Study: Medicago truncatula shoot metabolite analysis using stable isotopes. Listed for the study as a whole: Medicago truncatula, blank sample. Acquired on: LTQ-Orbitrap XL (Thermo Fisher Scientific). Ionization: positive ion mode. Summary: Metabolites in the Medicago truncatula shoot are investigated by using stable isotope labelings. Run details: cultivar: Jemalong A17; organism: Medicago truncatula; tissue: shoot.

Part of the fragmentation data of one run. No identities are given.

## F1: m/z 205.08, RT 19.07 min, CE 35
{188.07, 100}
{187.26, 8}
{133.05, 2}

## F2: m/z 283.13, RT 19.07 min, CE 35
{266.15, 100}
{265.34, 9}
{227.13, 50}
{211.20, 3}
{210.02, 19}
{155.14, 3}
{134.11, 6}

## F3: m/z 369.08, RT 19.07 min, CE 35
{325.18, 100}
{307.26, 2}
{283.22, 6}
{271.22, 2}

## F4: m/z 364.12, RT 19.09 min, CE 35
{347.01, 3}
{330.14, 4}
{328.93, 52}
{312.23, 8}
{311.11, 100}
{309.69, 2}
{293.11, 14}
{266.19, 4}
{265.15, 3}
{248.16, 3}
{247.06, 3}
{231.00, 4}
{225.14, 2}
{207.02, 16}
{189.05, 6}
{161.09, 3}
{147.03, 5}
{134.98, 4}
{122.98, 16}

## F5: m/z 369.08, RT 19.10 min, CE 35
{325.16, 100}
{307.18, 3}
{283.20, 5}

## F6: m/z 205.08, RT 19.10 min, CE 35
{187.98, 100}

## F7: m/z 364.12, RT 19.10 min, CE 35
{355.79, 3}
{348.02, 3}
{347.18, 9}
{346.23, 3}
{330.11, 51}
{329.24, 17}
{328.50, 6}
{312.13, 100}
{311.27, 33}
{294.20, 14}
{293.22, 4}
{267.10, 4}
{266.23, 5}
{265.38, 2}
{249.11, 4}
{248.10, 3}
{246.98, 2}
{232.05, 3}
{231.23, 3}
{208.14, 12}
{207.15, 6}
{190.19, 4}
{189.06, 3}
{162.06, 3}
{160.95, 2}
{148.09, 3}
{147.08, 3}
{136.10, 4}
{135.09, 3}
{123.99, 8}
{122.96, 12}

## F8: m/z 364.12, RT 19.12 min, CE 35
{347.20, 2}
{346.40, 3}
{330.01, 4}
{328.90, 57}
{312.18, 8}
{311.11, 100}
{293.12, 14}
{266.06, 4}
{265.05, 3}
{249.21, 3}
{248.16, 3}
{247.05, 3}
{231.14, 2}
{207.08, 14}
{189.13, 5}
{161.14, 3}
{147.18, 4}
{135.06, 4}
{123.03, 15}

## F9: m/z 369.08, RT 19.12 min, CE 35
{325.14, 100}
{307.16, 3}
{283.17, 5}
{271.18, 2}
{243.17, 2}

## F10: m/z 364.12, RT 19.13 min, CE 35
{355.66, 2}
{347.31, 9}
{346.31, 3}
{330.16, 46}
{329.21, 16}
{319.16, 2}
{312.14, 100}
{311.35, 24}
{299.86, 2}
{294.12, 14}
{293.47, 5}
{267.18, 3}
{266.11, 5}
{249.20, 5}
{248.10, 3}
{208.16, 11}
{206.99, 6}
{190.12, 4}
{189.01, 2}
{162.12, 2}
{148.12, 4}
{147.02, 3}
{136.06, 3}
{135.07, 2}
{124.01, 9}
{123.06, 10}

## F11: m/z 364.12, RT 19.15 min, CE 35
{347.21, 3}
{346.26, 3}
{345.25, 3}
{329.99, 3}
{328.87, 55}
{312.22, 8}
{311.09, 100}
{309.86, 2}
{293.16, 13}
{280.96, 2}
{266.13, 6}
{265.06, 3}
{248.15, 3}
{230.95, 3}
{225.00, 3}
{207.06, 15}
{189.14, 4}
{161.08, 2}
{147.10, 5}
{135.11, 4}
{123.03, 14}

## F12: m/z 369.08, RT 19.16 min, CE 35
{351.10, 3}
{325.14, 100}
{307.24, 3}
{283.13, 6}

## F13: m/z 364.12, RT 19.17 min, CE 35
{355.95, 16}
{349.38, 2}
{348.43, 4}
{347.19, 25}
{346.36, 7}
{343.22, 2}
{342.12, 4}
{335.16, 3}
{333.22, 4}
{330.06, 45}
{329.39, 24}
{328.28, 4}
{321.14, 3}
{319.18, 6}
{312.16, 100}
{311.24, 16}
{305.20, 6}
{301.29, 4}
{294.12, 15}
{293.28, 4}
{267.25, 3}
{266.13, 5}
{250.12, 3}
{249.07, 4}
{248.03, 3}
{247.03, 3}
{231.27, 5}
{226.13, 2}
{208.09, 13}
{207.18, 7}
{189.28, 4}
{148.10, 4}
{147.08, 4}
{135.11, 5}
{124.09, 7}
{123.07, 12}

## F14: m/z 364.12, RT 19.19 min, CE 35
{355.27, 3}
{346.28, 5}
{329.09, 43}
{328.38, 7}
{311.09, 100}
{299.04, 2}
{293.03, 12}
{266.16, 3}
{265.19, 3}
{248.05, 2}
{246.89, 3}
{231.22, 3}
{225.12, 3}
{207.06, 14}
{189.14, 6}
{160.93, 3}
{147.10, 5}
{135.05, 4}
{123.05, 13}

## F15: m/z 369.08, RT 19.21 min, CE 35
{360.36, 2}
{359.51, 4}
{352.16, 8}
{351.19, 11}
{350.59, 3}
{327.27, 4}
{325.21, 100}
{307.09, 3}
{283.13, 6}
{243.15, 2}

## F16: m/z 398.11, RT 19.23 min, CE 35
{389.06, 5}
{388.30, 3}
{380.89, 3}
{380.00, 87}
{379.26, 25}
{376.22, 2}
{374.98, 2}
{367.22, 2}
{366.24, 2}
{361.99, 100}
{356.05, 3}
{353.23, 5}
{352.13, 4}
{351.31, 2}
{344.18, 5}
{336.21, 6}
{335.18, 4}
{316.36, 2}
{310.18, 4}
{258.16, 12}
{249.06, 3}
{236.00, 4}
{235.17, 4}
{231.10, 13}
{213.09, 35}
{212.20, 4}
{149.95, 17}
{132.00, 23}
{127.13, 8}

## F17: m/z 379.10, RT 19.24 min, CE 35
{370.77, 10}
{369.92, 31}
{369.21, 8}
{362.94, 9}
{362.20, 20}
{361.15, 99}
{360.25, 46}
{359.50, 16}
{357.65, 7}
{356.46, 12}
{351.37, 7}
{347.27, 12}
{346.38, 27}
{343.12, 28}
{336.58, 8}
{335.29, 11}
{334.32, 6}
{333.35, 9}
{321.35, 6}
{319.25, 7}
{318.05, 7}
{310.65, 9}
{309.47, 8}
{289.27, 14}
{263.32, 7}
{259.17, 9}
{233.12, 17}
{225.21, 9}
{217.15, 100}
{213.10, 15}
{209.23, 8}
{208.22, 13}
{185.19, 67}
{172.18, 7}
{166.17, 6}
{130.10, 19}

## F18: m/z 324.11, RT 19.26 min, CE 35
{315.07, 67}
{313.96, 9}
{309.45, 13}
{307.36, 23}
{306.29, 100}
{305.46, 78}
{304.62, 22}
{302.55, 22}
{301.07, 17}
{296.21, 9}
{295.35, 10}
{292.29, 9}
{291.41, 11}
{288.21, 13}
{283.08, 27}
{282.27, 11}
{280.25, 9}
{279.33, 34}
{278.15, 24}
{277.30, 13}
{265.24, 15}
{263.39, 19}
{261.23, 37}
{260.59, 79}
{259.68, 59}
{251.72, 26}
{242.08, 10}
{235.33, 13}
{232.82, 18}
{225.10, 9}
{206.16, 22}
{205.15, 14}
{195.27, 35}
{185.04, 17}
{145.16, 9}
{127.03, 14}

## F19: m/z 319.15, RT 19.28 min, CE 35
{302.04, 100}
{301.30, 31}

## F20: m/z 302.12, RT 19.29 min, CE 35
{283.98, 48}
{265.99, 16}
{248.02, 4}
{206.21, 11}
{182.11, 17}
{163.05, 46}
{145.00, 22}
{140.08, 100}
{127.07, 10}
{122.12, 2}
{109.01, 2}
{97.10, 4}

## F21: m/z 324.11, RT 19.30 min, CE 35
{324.08, 3}
{315.04, 7}
{306.04, 23}
{305.03, 7}
{303.62, 2}
{300.96, 3}
{296.28, 3}
{288.73, 3}
{283.08, 5}
{282.27, 3}
{281.25, 5}
{280.33, 3}
{279.21, 4}
{273.44, 4}
{264.24, 3}
{263.57, 5}
{261.68, 3}
{260.77, 100}
{259.69, 80}
{254.69, 3}
{253.32, 3}
{252.58, 3}
{251.70, 8}
{232.71, 5}
{230.90, 6}
{223.60, 3}
{222.30, 4}
{214.50, 4}
{208.34, 3}
{206.03, 4}
{202.09, 2}
{200.99, 4}
{195.17, 8}
{185.14, 5}
{162.24, 2}
{109.03, 3}

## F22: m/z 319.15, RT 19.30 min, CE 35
{301.85, 100}

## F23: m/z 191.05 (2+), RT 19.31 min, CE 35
{199.74, 4}
{188.23, 14}
{187.56, 2}
{179.51, 100}
{173.20, 2}
{170.60, 68}
{150.00, 2}
{149.18, 3}
{145.10, 2}

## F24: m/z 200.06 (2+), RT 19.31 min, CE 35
{340.12, 12}
{237.14, 2}
{220.00, 3}
{199.79, 4}
{197.22, 2}
{196.60, 3}
{191.23, 11}
{190.56, 8}
{188.12, 60}
{185.17, 4}
{183.05, 7}
{182.08, 31}
{180.15, 3}
{179.34, 62}
{177.02, 6}
{176.30, 2}
{172.16, 3}
{171.29, 4}
{170.50, 13}
{158.94, 100}
{158.28, 9}
{154.14, 5}
{140.17, 7}
{139.49, 2}
{117.10, 4}
{101.01, 2}
{100.05, 10}
{75.08, 3}
{74.01, 28}
{59.95, 2}

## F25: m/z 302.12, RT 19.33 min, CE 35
{284.08, 46}
{283.42, 6}
{266.10, 12}
{265.47, 3}
{248.14, 6}
{206.18, 12}
{182.19, 20}
{162.95, 51}
{144.97, 26}
{140.10, 100}
{127.08, 12}
{122.06, 3}
{109.12, 4}
{96.95, 3}

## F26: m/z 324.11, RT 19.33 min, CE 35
{314.93, 7}
{313.59, 3}
{311.70, 2}
{309.55, 4}
{307.09, 6}
{306.10, 22}
{305.08, 16}
{301.78, 2}
{294.92, 3}
{289.19, 3}
{288.32, 4}
{283.18, 2}
{282.11, 3}
{280.80, 5}
{278.91, 5}
{273.29, 3}
{265.20, 2}
{264.37, 9}
{263.47, 5}
{261.63, 2}
{260.72, 100}
{259.78, 65}
{254.21, 3}
{251.91, 9}
{250.31, 3}
{243.06, 6}
{232.88, 8}
{222.21, 3}
{218.23, 3}
{208.16, 3}
{195.17, 4}
{189.14, 2}
{184.74, 3}
{173.19, 2}
{145.10, 3}
{109.07, 3}

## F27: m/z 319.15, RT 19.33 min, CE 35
{301.89, 100}

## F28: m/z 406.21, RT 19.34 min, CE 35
{388.72, 25}
{387.75, 2}
{374.14, 3}
{227.12, 100}
{209.22, 4}
{191.25, 3}

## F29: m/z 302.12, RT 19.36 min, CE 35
{285.12, 3}
{283.99, 52}
{265.96, 16}
{248.13, 5}
{206.11, 12}
{182.10, 18}
{163.10, 42}
{162.42, 4}
{145.05, 24}
{140.09, 100}
{127.06, 11}
{122.13, 2}
{109.12, 3}
{97.01, 2}

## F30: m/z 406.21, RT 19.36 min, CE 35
{388.75, 23}
{374.27, 2}
{227.13, 100}
{209.22, 4}

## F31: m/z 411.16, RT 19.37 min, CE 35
{401.85, 4}
{394.54, 5}
{393.36, 28}
{375.04, 3}
{367.36, 6}
{365.28, 4}
{352.46, 3}
{351.36, 11}
{321.27, 4}
{291.22, 18}
{250.22, 3}
{249.16, 100}
{231.27, 7}
{203.03, 3}
{185.05, 3}

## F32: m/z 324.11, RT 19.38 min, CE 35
{315.36, 21}
{314.45, 17}
{309.42, 15}
{307.12, 35}
{306.18, 68}
{305.36, 34}
{304.36, 15}
{301.80, 9}
{295.33, 10}
{294.26, 11}
{293.24, 8}
{292.37, 14}
{291.29, 12}
{289.08, 12}
{287.30, 11}
{283.26, 15}
{282.21, 11}
{281.08, 9}
{280.03, 19}
{279.19, 24}
{278.35, 16}
{277.44, 8}
{271.31, 9}
{265.11, 10}
{263.91, 15}
{260.72, 100}
{259.70, 78}
{251.55, 12}
{242.62, 13}
{239.13, 15}
{235.18, 8}
{223.74, 16}
{209.14, 18}
{202.24, 15}
{195.10, 33}
{185.20, 11}

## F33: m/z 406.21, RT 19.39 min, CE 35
{388.72, 17}
{361.21, 3}
{227.16, 100}
{209.23, 5}

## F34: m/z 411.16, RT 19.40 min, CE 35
{402.00, 6}
{395.35, 3}
{394.35, 2}
{393.32, 23}
{392.69, 3}
{375.04, 3}
{367.20, 10}
{353.34, 3}
{351.26, 9}
{329.78, 3}
{325.23, 3}
{321.31, 6}
{291.29, 16}
{249.20, 100}
{231.27, 7}
{203.14, 7}

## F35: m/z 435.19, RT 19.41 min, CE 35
{426.30, 7}
{419.42, 7}
{418.10, 17}
{417.07, 100}
{416.15, 14}
{400.16, 6}
{399.01, 27}
{391.36, 14}
{389.17, 12}
{381.06, 13}
{372.42, 5}
{371.18, 10}
{353.36, 6}
{309.94, 48}
{308.95, 64}
{307.24, 18}
{303.34, 9}
{289.06, 10}
{288.36, 7}
{273.99, 18}
{273.08, 21}
{272.39, 6}
{271.03, 5}
{263.25, 8}
{256.09, 7}
{255.18, 10}
{254.32, 6}
{249.03, 10}
{228.11, 6}
{227.19, 14}
{209.11, 6}
{165.07, 6}
{164.17, 11}
{151.08, 8}
{145.02, 8}
{128.95, 16}

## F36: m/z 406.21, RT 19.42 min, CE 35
{388.87, 18}
{388.18, 4}
{387.41, 4}
{361.22, 9}
{360.41, 2}
{227.11, 100}
{209.13, 5}

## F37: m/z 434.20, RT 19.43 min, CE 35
{425.11, 3}
{416.79, 42}
{415.77, 5}
{398.88, 5}
{390.35, 2}
{380.70, 3}
{372.36, 3}
{309.01, 100}
{291.01, 3}
{288.04, 6}
{273.11, 31}
{272.38, 12}
{270.99, 4}
{255.04, 14}
{254.27, 4}
{253.39, 2}
{252.43, 2}
{243.01, 5}
{236.96, 2}
{227.13, 5}
{175.20, 4}
{164.88, 6}
{164.07, 15}
{147.05, 7}
{146.20, 3}
{128.94, 13}

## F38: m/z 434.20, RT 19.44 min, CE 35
{426.24, 5}
{425.37, 4}
{417.89, 24}
{417.02, 55}
{416.40, 10}
{399.05, 17}
{391.12, 8}
{389.27, 8}
{388.42, 4}
{380.95, 4}
{372.26, 4}
{371.20, 4}
{310.06, 35}
{309.00, 100}
{307.10, 12}
{289.02, 10}
{288.12, 9}
{274.07, 12}
{272.96, 40}
{272.15, 5}
{270.98, 8}
{255.89, 9}
{255.10, 8}
{254.38, 9}
{248.91, 7}
{243.00, 6}
{227.19, 5}
{175.23, 4}
{165.12, 9}
{164.15, 16}
{163.09, 4}
{151.19, 6}
{146.96, 6}
{146.20, 4}
{145.07, 4}
{129.00, 16}

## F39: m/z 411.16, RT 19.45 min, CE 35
{402.14, 26}
{401.25, 7}
{395.30, 18}
{394.61, 22}
{393.19, 99}
{389.40, 7}
{383.13, 4}
{379.25, 8}
{375.09, 10}
{369.14, 5}
{368.17, 4}
{367.23, 28}
{366.35, 9}
{365.31, 5}
{353.17, 21}
{351.29, 12}
{347.96, 4}
{338.28, 11}
{325.28, 4}
{322.26, 34}
{321.62, 6}
{291.25, 11}
{280.03, 23}
{279.08, 25}
{252.19, 5}
{250.10, 5}
{249.27, 100}
{248.64, 12}
{233.19, 5}
{231.21, 27}
{212.75, 4}
{203.23, 41}
{201.03, 5}
{185.15, 7}
{163.15, 5}
{144.06, 12}

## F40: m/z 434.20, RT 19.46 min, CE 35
{424.36, 3}
{416.75, 41}
{415.31, 6}
{412.93, 2}
{398.86, 5}
{389.20, 5}
{387.22, 4}
{380.80, 4}
{372.35, 2}
{371.15, 4}
{343.26, 2}
{308.98, 100}
{291.16, 2}
{290.46, 2}
{288.02, 5}
{272.88, 41}
{270.99, 4}
{254.87, 18}
{253.65, 3}
{243.01, 3}
{175.16, 4}
{164.90, 7}
{164.00, 15}
{147.07, 5}
{146.31, 4}
{144.98, 2}
{129.02, 13}
